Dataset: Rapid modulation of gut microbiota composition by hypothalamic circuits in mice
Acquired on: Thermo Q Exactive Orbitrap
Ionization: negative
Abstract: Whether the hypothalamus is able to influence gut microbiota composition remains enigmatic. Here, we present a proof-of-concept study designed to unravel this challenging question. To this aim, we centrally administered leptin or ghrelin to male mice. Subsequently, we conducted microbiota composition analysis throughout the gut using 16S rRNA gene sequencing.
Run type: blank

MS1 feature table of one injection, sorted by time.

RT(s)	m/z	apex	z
317	213.912	3.6e4	-
317	145.997	2.8e4	-
317	113.019	2.7e4	-
320	108.903	1.2e5	-
320	99.927	9.1e4	-
320	220.963	8.4e4	-
320	91.991	5.9e4	-
320	340.204	3.7e4	-
320	116.932	3.3e4	-
320	353.201	2.9e4	-
320	91.022	2.5e4	-
320	112.006	2.2e4	-
323	256.822	1.5e5	-
323	183.001	1.3e5	-
323	154.027	5.6e4	-
323	268.005	4.4e4	-
323	350.126	2.9e4	-
327	90.982	1.5e5	-
327	189.862	1.3e5	-
327	261.813	1.1e5	-
327	216.854	1.1e5	-
327	170.945	9.1e4	-
327	299.919	8.2e4	-
327	91.012	5.5e4	-
327	213.938	5.3e4	-
327	293.178	4.8e4	-
327	112.993	4.2e4	-
327	142.898	4.1e4	-
327	154.870	3.5e4	-
327	112.955	2.4e4	-
327	344.979	2.1e4	-
327	154.930	1.7e4	-
330	91.028	1.3e5	-
330	112.983	9.6e4	-
330	205.840	8.5e4	-
330	419.011	7.2e4	-
330	137.000	5.2e4	-
330	201.803	4.6e4	-
330	234.851	4.3e4	-
330	147.006	4.2e4	-
330	131.073	3.6e4	-
330	128.996	3.4e4	-
330	208.974	2.6e4	-
330	142.925	2.5e4	-
330	209.834	2.4e4	-
333	112.990	8.0e4	-
333	207.838	7.8e4	-
333	260.816	6.2e4	-
333	92.011	4.6e4	-
333	223.840	3.9e4	-
333	170.055	3.7e4	-
333	126.032	3.7e4	-
333	168.990	3.5e4	-
333	237.861	3.2e4	-
333	112.956	2.8e4	-
333	128.879	2.4e4	-
340	90.981	1.6e5	-
340	183.011	2.9e4	-
343	215.877	1.9e5	-
343	162.844	1.6e5	-
343	258.819	1.6e5	-
343	253.827	1.4e5	-
343	141.925	1.3e5	-
343	69.009	1.2e5	-
343	126.021	1.0e5	-
343	135.033	6.3e4	-
343	232.854	6.3e4	-
343	172.942	5.2e4	-
343	159.067	5.2e4	-
343	155.011	4.8e4	-
343	189.078	4.6e4	-
343	229.016	3.1e4	-
343	134.977	3.0e4	-
346	166.016	1.4e5	-
346	158.011	9.2e4	-
346	177.904	9.1e4	-
346	121.042	3.4e4	-
346	152.011	2.8e4	-
346	228.900	2.7e4	-
349	139.005	1.3e5	-
349	137.001	1.1e5	-
349	150.032	3.2e4	-
349	193.909	2.4e4	-
353	137.012	4.2e4	-
353	106.042	3.9e4	-
356	91.027	1.9e5	-
356	153.032	8.3e4	-
356	316.910	6.3e4	-
356	183.057	4.4e4	-
356	161.011	3.7e4	-
356	117.057	2.8e4	-
356	158.940	2.7e4	-
359	154.016	6.1e4	-
359	204.933	5.3e4	-
359	199.891	3.7e4	-
359	220.846	2.7e4	-
362	204.925	2.3e5	-
362	110.977	7.2e4	-
362	164.995	4.3e4	-
362	201.984	3.7e4	-
